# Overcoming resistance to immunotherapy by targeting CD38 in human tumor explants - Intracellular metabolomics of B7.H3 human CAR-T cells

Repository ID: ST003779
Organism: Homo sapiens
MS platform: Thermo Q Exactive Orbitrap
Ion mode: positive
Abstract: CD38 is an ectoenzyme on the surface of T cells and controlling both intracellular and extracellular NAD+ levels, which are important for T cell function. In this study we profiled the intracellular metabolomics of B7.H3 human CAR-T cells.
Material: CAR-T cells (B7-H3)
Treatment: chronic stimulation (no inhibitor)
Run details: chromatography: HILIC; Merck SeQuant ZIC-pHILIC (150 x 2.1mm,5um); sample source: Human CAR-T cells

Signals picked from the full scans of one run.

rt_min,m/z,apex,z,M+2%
0.12,85.076,3.2e6,-,-
0.24,85.076,2.6e6,-,-
0.58,98.071,2.7e6,-,-
1.02,112.087,4.4e6,-,-
1.08,85.076,3.1e6,-,-
1.10,73.076,5.3e6,1,-
1.10,98.071,3.9e6,1,-
1.47,124.087,6.7e6,-,-
1.61,766.574,6.7e6,-,-
1.61,750.543,3.7e6,-,-
1.61,724.528,3.6e6,-,-
1.61,832.586,2.7e6,1,-
1.61,818.606,2.6e6,-,-
1.65,808.585,1.2e7,1,-
1.65,784.585,7.4e6,1,-
1.65,792.590,7.0e6,1,-
1.65,768.589,6.7e6,1,-
1.65,806.570,4.0e6,1,-
1.65,834.601,3.8e6,1,-
1.65,836.615,3.2e6,1,-
1.65,770.604,2.9e6,1,-
1.65,790.575,2.8e6,1,-
1.67,786.601,2.1e7,1,19
1.67,760.585,1.8e7,1,12
1.67,758.569,9.9e6,1,-
1.67,810.600,9.5e6,1,-
1.67,794.605,8.3e6,1,-
1.67,732.554,8.2e6,1,16
1.67,782.570,7.9e6,1,-
1.67,703.575,5.8e6,1,15
1.67,628.183,5.7e6,1,14
1.67,718.574,5.0e6,1,13
1.67,744.590,4.2e6,1,-
1.67,746.606,4.1e6,1,10
1.67,767.577,3.3e6,-,-
1.67,85.076,2.9e6,-,-
1.67,716.559,2.4e6,1,-
1.69,399.251,6.8e6,1,-
1.75,460.270,2.7e6,1,-
1.77,432.238,2.5e7,1,4
1.77,393.286,9.0e6,1,3
1.77,376.259,3.8e6,1,7
1.78,415.212,5.9e7,1,4
1.78,437.194,2.7e6,1,-
1.78,281.138,2.6e6,1,-
1.80,149.060,7.6e7,1,-
1.80,315.123,1.6e7,1,2
1.80,332.149,1.3e7,1,3
1.80,119.086,6.7e6,1,-
1.80,118.065,4.1e6,-,-
1.80,387.193,2.6e6,1,-
1.82,106.014,4.5e6,-,-
1.82,86.097,4.1e6,1,-
1.82,337.104,4.0e6,1,-
1.84,218.139,9.3e6,1,-
1.84,162.076,2.9e6,1,16
1.86,163.076,3.6e6,-,-
1.90,228.196,3.7e6,-,-
1.96,180.066,2.6e6,1,-
1.98,211.097,2.8e6,-,-
2.00,160.043,5.0e7,1,4
2.00,176.071,2.5e7,1,-
2.00,357.088,2.5e7,1,4
2.00,225.196,6.2e6,1,-
2.00,373.062,4.3e6,1,9
2.00,114.037,4.3e6,-,-
2.00,438.170,3.0e6,1,-
2.02,335.106,6.7e7,1,2
2.02,352.133,2.8e6,1,-
2.04,274.274,7.7e6,1,-
2.04,245.103,5.3e6,1,-
2.04,252.098,2.5e6,1,-
2.06,343.295,7.6e6,1,-
2.06,220.108,4.9e6,1,-
2.07,309.127,6.8e6,1,5
2.09,226.180,5.6e6,1,-
2.09,85.076,4.7e6,-,-
2.09,244.191,3.4e6,1,-
2.11,228.159,7.5e7,1,1
2.11,232.108,2.5e7,1,-
2.11,222.124,3.5e6,1,-
2.11,170.118,3.1e6,1,-
2.11,193.061,2.6e6,1,-
2.11,388.254,2.4e6,1,-
2.13,151.050,5.4e6,1,-
2.13,344.228,3.1e6,1,-
2.15,249.135,2.1e8,1,1
2.15,230.092,1.2e7,1,-
2.15,248.103,5.5e6,1,9
2.15,250.132,2.6e6,-,-
2.17,271.117,7.3e6,1,-
2.17,190.098,7.1e6,1,-
2.17,231.124,6.3e6,1,27
2.17,190.119,5.8e6,-,-
2.17,261.135,5.2e6,1,-
2.17,151.087,4.5e6,1,-
2.17,300.202,4.2e6,-,-
2.17,212.101,4.1e6,-,-
2.17,85.076,3.8e6,-,-
2.17,405.141,3.7e6,1,-
2.17,207.124,3.5e6,1,-
2.17,164.082,3.2e6,-,-
2.17,283.175,2.9e6,-,-
2.17,251.175,2.7e6,-,-
2.17,176.082,2.6e6,-,-
2.19,167.082,6.6e7,-,-
2.19,73.076,1.1e7,-,-
2.19,247.119,1.1e7,1,13
2.19,98.071,8.1e6,-,-
2.19,239.149,7.0e6,1,-
2.19,101.071,5.8e6,-,-
2.19,183.077,5.7e6,1,-
2.19,97.076,4.6e6,-,-
2.19,352.133,4.3e6,1,8
2.19,302.196,3.4e6,-,-
2.19,296.124,3.3e6,1,-
2.19,279.098,2.9e6,-,-
2.19,193.109,2.6e6,-,-
2.21,192.160,2.4e7,1,-
2.21,112.087,1.4e7,-,-
2.21,250.119,1.3e7,1,-
2.21,137.082,5.1e6,-,-
2.21,140.082,4.8e6,-,-
2.21,151.098,4.0e6,-,-
2.21,325.103,3.9e6,1,-
2.21,154.098,3.2e6,-,-
2.21,179.093,3.1e6,-,-
2.21,265.130,3.0e6,1,-
2.21,227.103,3.0e6,-,-
2.21,136.087,2.9e6,-,-
2.21,163.098,2.6e6,-,-
2.21,122.071,2.6e6,-,-
2.21,110.071,2.6e6,-,-
2.23,104.107,5.5e6,-,-
2.25,178.098,9.0e6,1,-
2.33,195.123,7.7e6,1,-
2.33,208.108,4.4e6,1,-
2.33,270.109,2.6e6,-,-
2.33,184.061,2.5e6,1,-
2.34,169.061,1.3e7,1,-
2.42,195.077,6.6e6,1,-
2.42,114.091,4.6e6,1,-
2.44,167.082,8.3e7,1,-
2.44,169.097,1.5e7,-,-
2.44,206.093,4.9e6,1,-
2.44,238.119,2.5e6,-,-
2.46,169.134,2.4e6,1,-
2.48,239.066,5.2e7,1,1
2.50,264.108,2.5e6,1,-
2.52,169.097,2.2e7,1,-
2.52,181.026,5.6e6,1,-
2.52,104.071,4.4e6,1,-
2.54,197.092,5.7e6,1,-
2.54,172.133,4.8e6,1,-
2.62,125.071,2.7e7,1,-
2.65,185.092,2.2e7,1,-
2.67,151.097,3.8e6,1,-
2.71,170.045,1.1e7,1,-
2.71,188.056,4.8e6,1,-
2.71,137.071,2.7e6,-,-
2.73,124.063,3.1e7,1,-
2.73,171.077,8.7e6,1,-
2.73,297.108,2.6e6,-,-
2.83,188.093,1.2e7,1,-
2.85,111.055,1.1e7,1,-
2.87,190.098,2.8e7,1,-
2.87,154.098,5.0e6,1,-
2.87,166.090,3.5e6,-,-
2.87,202.180,2.4e6,1,-
2.89,149.071,4.8e7,1,-
2.89,134.081,2.0e7,-,-
2.89,195.077,8.9e6,1,-
2.89,162.103,3.2e6,1,-
2.89,266.114,2.9e6,1,-
2.91,166.098,4.1e8,1,-
2.91,157.061,3.4e6,1,-
2.93,102.055,3.2e7,1,-
2.93,232.082,4.8e6,1,-
2.93,167.095,4.2e6,1,-
2.95,128.051,6.1e6,-,-
2.97,182.093,5.1e6,1,-
2.97,186.076,4.8e6,1,-
2.97,164.082,3.3e6,1,17
2.97,74.060,2.8e6,-,-
2.97,158.118,2.4e6,-,-
2.98,243.098,6.4e7,-,-
2.98,134.081,4.3e7,1,-
2.98,155.082,3.4e7,1,-
2.98,231.098,4.6e6,1,-
3.00,120.066,3.6e6,-,-
3.06,123.055,1.1e8,1,-
3.06,244.101,6.7e6,-,-
3.10,83.060,4.8e6,-,-
3.12,112.087,7.2e6,1,-
3.12,140.082,5.6e6,1,-
3.12,73.076,4.1e6,-,-
3.12,137.082,3.8e6,-,-
3.12,98.071,3.1e6,-,-
3.12,97.076,3.1e6,-,-
3.14,90.055,5.4e6,-,-
